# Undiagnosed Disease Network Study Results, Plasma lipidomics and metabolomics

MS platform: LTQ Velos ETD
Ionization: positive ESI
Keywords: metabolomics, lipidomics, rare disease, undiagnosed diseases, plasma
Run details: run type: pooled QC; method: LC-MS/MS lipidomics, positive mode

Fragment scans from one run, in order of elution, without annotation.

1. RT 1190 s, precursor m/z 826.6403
184.0668 (26), 367.3600 (3), 440.2934 (4), 462.4268 (13), 464.4225 (5), 490.4584 (4), 516.4293 (4), 527.3075 (6), 528.5132 (5), 540.3600 (2), 546.5187 (3), 549.8108 (3), 563.8521 (3), 586.7682 (4), 601.8545 (3), 626.5887 (5), 627.5259 (5), 643.5930 (14), 718.6948 (3), 731.9493 (4), 741.5727 (4), 753.6080 (3), 764.6404 (4), 766.1202 (4), 767.5209 (100), 768.7412 (82), 790.6606 (3), 792.0310 (3), 794.8860 (3), 795.6395 (7), 797.1516 (7), 804.0289 (4), 807.9907 (4), 809.1021 (7), 809.8080 (2), 820.7405 (5)

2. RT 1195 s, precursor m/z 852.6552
184.0090 (5), 339.0756 (3), 464.4457 (16), 488.4057 (3), 490.3546 (7), 512.1215 (3), 549.4646 (3), 572.3444 (3), 596.5090 (4), 609.7292 (4), 611.5593 (7), 660.2502 (3), 668.5323 (3), 669.7028 (18), 709.3807 (4), 711.9280 (7), 734.6670 (3), 735.7700 (4), 738.5860 (8), 756.6851 (4), 763.6111 (3), 767.5916 (7), 791.6483 (11), 792.4894 (19), 793.5054 (100), 794.5907 (72), 795.5687 (8), 796.5982 (5), 810.5905 (4), 816.5385 (15), 820.5203 (3), 822.6042 (7), 832.4845 (6), 833.7659 (11), 834.7373 (19), 835.6691 (5)

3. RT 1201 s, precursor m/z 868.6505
184.0254 (3), 685.6172 (3), 736.6672 (3), 737.6208 (5), 808.9017 (5), 809.7217 (14), 810.7949 (100), 850.7225 (3), 851.6846 (3)

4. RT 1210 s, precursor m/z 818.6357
184.1005 (25), 526.3555 (2), 758.8383 (5), 759.6594 (26), 760.6965 (100), 801.7659 (2)

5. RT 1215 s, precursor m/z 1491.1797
713.7439 (2), 731.6730 (54), 745.7479 (3), 760.6602 (80), 774.6825 (9), 943.7249 (100)

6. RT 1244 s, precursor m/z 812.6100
184.0575 (100), 185.0211 (13), 626.5826 (2), 627.6765 (2), 628.5811 (6), 751.6645 (10), 752.5841 (53), 753.5956 (3)

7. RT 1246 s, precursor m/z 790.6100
124.9998 (3), 184.0735 (100), 185.0772 (38), 186.0779 (34), 187.0812 (6)

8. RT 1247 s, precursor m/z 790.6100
184.0632 (100), 185.0495 (39), 186.0513 (31), 187.0536 (5)

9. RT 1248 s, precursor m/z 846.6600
183.9931 (42), 663.6227 (3), 787.5665 (19), 788.6139 (39), 808.6188 (100), 809.6231 (29)

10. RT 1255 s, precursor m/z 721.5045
184.0537 (100), 185.2012 (27), 280.3084 (98), 281.2406 (9), 283.1978 (24), 441.0524 (16), 469.6782 (3), 535.7625 (21), 543.1984 (6), 574.4850 (9), 575.7523 (5), 578.6561 (20), 579.7158 (15), 580.5795 (37), 596.5149 (20), 597.5657 (48), 598.7880 (11), 645.6581 (9), 663.5417 (26), 685.7664 (16)

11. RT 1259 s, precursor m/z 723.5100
184.0658 (13), 185.0529 (7), 186.0280 (5), 280.3297 (2), 291.2004 (3), 470.3919 (2), 482.5264 (2), 576.4590 (6), 577.5566 (14), 582.5716 (2), 597.5205 (3), 598.5589 (34), 599.5261 (100), 603.4500 (3), 606.5090 (2), 625.5210 (34), 663.4915 (18), 664.4779 (34), 665.4979 (3), 679.5319 (3), 680.5671 (3), 705.4594 (32), 706.4215 (20)

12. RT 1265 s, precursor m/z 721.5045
184.0734 (100), 185.0770 (28), 186.0779 (15)

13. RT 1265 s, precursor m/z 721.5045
184.0461 (100), 185.0418 (33), 186.0628 (17), 479.3967 (4), 480.4036 (6), 481.3633 (2), 597.5919 (3)

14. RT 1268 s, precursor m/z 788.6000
184.0648 (100), 185.0470 (16)

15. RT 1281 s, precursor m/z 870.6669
116.8608 (4), 184.0733 (100), 235.7637 (4), 241.7428 (6), 256.3010 (4), 257.7412 (4), 267.8398 (4), 452.9601 (4), 497.8678 (5), 514.3180 (5), 662.6267 (4), 751.4987 (5), 811.5569 (6), 852.6014 (5)

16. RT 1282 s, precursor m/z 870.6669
490.4371 (2), 514.3347 (3), 515.3690 (3), 573.4997 (4), 574.5149 (2), 589.7667 (2), 687.5944 (4), 721.7272 (5), 751.6398 (3), 786.8266 (4), 788.6654 (4), 810.7088 (5), 811.6826 (54), 812.6797 (100), 835.6622 (2), 852.6957 (5)

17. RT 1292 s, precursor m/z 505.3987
267.2264 (2), 417.7426 (5), 445.3477 (2), 446.5447 (5), 447.3153 (4), 486.4797 (2), 487.5388 (11), 488.5401 (6), 494.1071 (3), 496.8859 (100), 497.4957 (36), 499.5392 (3)

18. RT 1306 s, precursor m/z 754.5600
361.3353 (16), 362.3294 (27), 363.3206 (15), 392.3466 (72), 393.3380 (100), 394.3324 (54), 695.6210 (2), 735.6887 (13), 736.6411 (35)

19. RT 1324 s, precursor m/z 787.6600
184.0430 (100), 185.0558 (24), 186.1405 (7), 768.7672 (7), 769.6856 (11)

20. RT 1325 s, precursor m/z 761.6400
124.9994 (3), 184.0733 (100), 185.0769 (17), 186.0782 (4)

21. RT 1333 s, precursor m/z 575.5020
121.0463 (7), 123.0636 (7), 131.0743 (3), 133.0106 (6), 135.1117 (9), 137.0737 (7), 145.0660 (3), 147.0831 (6), 149.0873 (12), 151.0807 (5), 161.0780 (8), 163.0928 (12), 165.0979 (5), 173.0876 (3), 175.1247 (9), 177.1241 (7), 189.1161 (6), 203.1440 (4), 221.1686 (6), 235.2566 (3), 237.1274 (6), 239.1662 (28), 245.1888 (33), 249.1569 (4), 263.2054 (66), 265.2248 (8), 297.2408 (4), 301.3223 (9), 311.2167 (5), 313.2364 (92), 319.2477 (100), 335.2258 (7), 339.2820 (12), 483.4518 (7), 501.4784 (19), 519.4938 (6)

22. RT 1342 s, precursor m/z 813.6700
184.1066 (100), 185.0807 (18), 186.0843 (3), 753.6475 (11), 754.7621 (4), 794.8340 (16), 795.7792 (9)

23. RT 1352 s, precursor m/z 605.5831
299.2978 (86), 300.3073 (4), 345.3902 (4), 346.3767 (68), 569.6542 (5), 570.6414 (98), 586.9725 (2), 588.5852 (100)

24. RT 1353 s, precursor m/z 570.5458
121.0346 (5), 123.0450 (6), 125.1302 (3), 135.0335 (11), 137.0569 (6), 149.0800 (7), 151.0952 (4), 158.1259 (4), 163.1794 (3), 172.1897 (4), 207.1830 (6), 225.1553 (47), 254.2566 (25), 271.2779 (12), 272.2430 (100), 283.2726 (2), 299.2155 (39), 327.2646 (3), 328.3738 (16), 496.4916 (8)

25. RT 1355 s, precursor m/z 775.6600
184.0562 (100), 185.0260 (19), 186.0417 (4), 650.6650 (2), 756.7322 (14), 757.7353 (6)

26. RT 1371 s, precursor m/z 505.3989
371.4132 (2), 399.9203 (3), 425.0108 (2), 447.3250 (4), 469.4069 (2), 487.4884 (14), 488.4351 (5), 496.8955 (100), 497.5005 (35)

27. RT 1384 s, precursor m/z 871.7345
184.1333 (3), 268.1817 (12), 526.5673 (2), 528.2953 (3), 558.0308 (4), 573.0483 (2), 574.1265 (6), 587.2147 (5), 629.7473 (3), 633.5124 (13), 686.7517 (5), 687.7750 (7), 688.6320 (100), 689.7241 (17), 694.0142 (2), 707.5452 (2), 730.7142 (3), 736.9343 (5), 787.7474 (7), 811.9181 (13), 812.6815 (62), 813.6924 (71), 835.8430 (5), 836.8618 (3), 837.8824 (4), 842.1339 (3), 853.7014 (6)

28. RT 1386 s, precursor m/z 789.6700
184.0965 (100), 185.0471 (20), 186.0828 (3), 770.7758 (15), 771.7678 (8)

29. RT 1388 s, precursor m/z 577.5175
121.0387 (4), 123.0729 (6), 125.1341 (2), 135.0392 (11), 137.0745 (7), 139.1355 (2), 149.0701 (8), 151.0757 (7), 163.1021 (4), 165.1063 (6), 177.0997 (2), 221.1819 (5), 239.1811 (40), 247.1982 (21), 265.1987 (86), 297.3519 (2), 303.2702 (2), 313.2455 (24), 321.2364 (14), 503.4889 (11), 577.5121 (100)

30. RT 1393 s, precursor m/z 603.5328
135.0479 (11), 137.1149 (2), 149.0608 (9), 151.0602 (4), 163.0952 (4), 165.1185 (4), 177.0752 (3), 191.2068 (2), 247.1925 (26), 265.2028 (100), 303.2296 (3), 321.2202 (18), 323.3058 (4), 339.2641 (31), 511.4675 (4), 529.4747 (25), 547.4869 (6), 585.5433 (2), 603.5285 (69)
